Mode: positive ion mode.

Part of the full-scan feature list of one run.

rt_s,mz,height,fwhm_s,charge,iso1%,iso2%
48,418.733,3.1e2,2,-,-,-
49,251.034,1.3e3,3,-,-,-
49,208.976,7.5e2,2,-,-,-
49,112.899,5.5e2,2,-,-,-
49,114.897,2.6e2,2,-,-,-
49,222.990,1.5e3,2,-,-,-
49,175.119,8.8e2,3,-,-,-
49,213.078,7.1e2,2,-,-,-
49,224.993,2.9e2,2,-,-,-
50,185.036,1.0e3,2,-,-,-
50,296.069,5.2e2,2,-,-,-
50,176.128,3.2e2,2,-,-,-
50,323.942,2.6e2,2,-,-,-
50,174.898,2.5e2,6,-,-,-
51,104.102,6.8e2,3,-,-,-
51,147.077,4.9e2,2,-,-,-
51,258.115,2.1e2,4,-,-,-
52,148.063,3.2e2,3,-,-,-
52,219.030,2.3e2,4,-,-,-
53,455.116,4.4e2,3,1,17,-
54,353.087,2.3e2,2,-,-,-
54,302.031,2.5e2,2,-,-,-
55,263.019,5.1e2,9,-,-,-
55,458.184,1.3e3,2,-,-,-
55,116.063,1.2e3,3,-,-,-
55,116.387,5.8e2,2,-,-,-
55,531.071,4.2e2,2,-,-,-
55,577.057,2.9e2,2,-,-,-
55,796.070,1.8e2,4,1,29,-
56,280.087,1.2e3,3,-,-,-
56,539.101,8.6e2,2,-,-,-
56,298.098,5.9e2,2,1,16,-
56,721.124,4.4e2,2,-,-,-
56,117.076,2.6e2,4,-,-,-
56,804.110,2.3e2,3,-,-,-
56,541.105,2.3e2,2,-,-,-
56,741.068,2.3e2,2,-,-,-
56,424.042,2.0e2,3,-,-,-
56,346.085,1.6e2,2,-,-,-
56,344.083,1.4e3,2,-,-,-
56,461.995,6.3e2,3,1,18,-
56,543.128,4.3e2,4,1,25,16
56,118.035,4.2e2,2,-,-,-
56,136.046,4.2e2,2,-,-,-
56,318.044,4.0e2,3,-,-,-
56,244.095,3.4e2,3,-,-,-
56,767.103,2.8e2,2,-,-,-
56,805.089,1.8e2,2,-,-,-
56,325.116,1.8e2,3,-,-,-
56,774.079,1.7e2,3,-,-,-
57,383.072,4.2e2,3,-,-,-
57,384.045,2.4e2,2,-,-,-
57,664.111,2.4e2,4,1,25,-
57,499.951,3.6e2,4,1,20,32
57,453.964,3.0e2,6,-,-,-
77,477.958,2.6e2,3,1,25,-
77,899.973,2.0e2,2,1,64,-
77,767.107,2.0e2,2,-,-,-
77,182.034,7.2e2,3,1,10,12
77,344.083,6.5e2,3,-,-,-
77,382.040,4.0e2,3,-,-,-
77,118.035,2.0e2,3,-,-,-
77,731.119,1.9e2,2,1,26,-
78,118.089,2.3e2,3,1,11,-
78,130.088,1.9e2,3,-,-,-
87,615.171,1.9e2,6,1,28,-
88,308.076,2.1e3,6,-,-,-
88,179.051,4.2e2,8,1,10,-
88,310.092,3.9e2,8,1,20,-
88,233.062,1.7e2,7,1,13,-
88,308.521,1.7e2,5,-,-,-
88,309.097,7.2e2,8,-,-,-
110,332.135,7.2e2,3,1,17,-
113,307.080,5.9e2,4,2,34,-
113,613.154,3.2e2,3,1,30,-
113,484.114,1.8e2,3,1,22,-
113,308.087,1.7e2,5,-,-,-
118,132.103,2.9e2,3,1,12,-
120,121.066,2.2e2,3,1,10,-
122,164.077,4.8e2,3,1,11,-
122,148.057,2.2e2,3,-,-,-
122,149.050,1.8e2,3,-,-,-
122,116.072,2.7e2,4,1,9,16
123,132.103,3.0e2,3,1,9,-
126,345.133,1.7e2,4,-,-,-
130,180.091,2.2e2,2,-,-,-
136,323.066,2.0e2,4,2,34,-
138,538.123,1.3e3,3,1,24,16
144,226.072,6.1e2,3,-,-,-
144,209.049,1.7e2,3,-,-,-
145,164.073,2.0e2,3,-,-,-
151,522.109,2.2e2,3,1,26,-
152,310.079,7.6e2,3,1,17,13
152,328.090,4.7e2,3,-,-,-
152,166.039,3.5e2,3,1,10,-
152,461.962,3.2e2,4,1,25,38
152,118.034,3.1e2,3,-,-,-
152,381.000,2.7e2,3,1,28,19
152,148.028,2.4e2,3,-,-,-
152,432.004,1.9e2,4,1,19,-
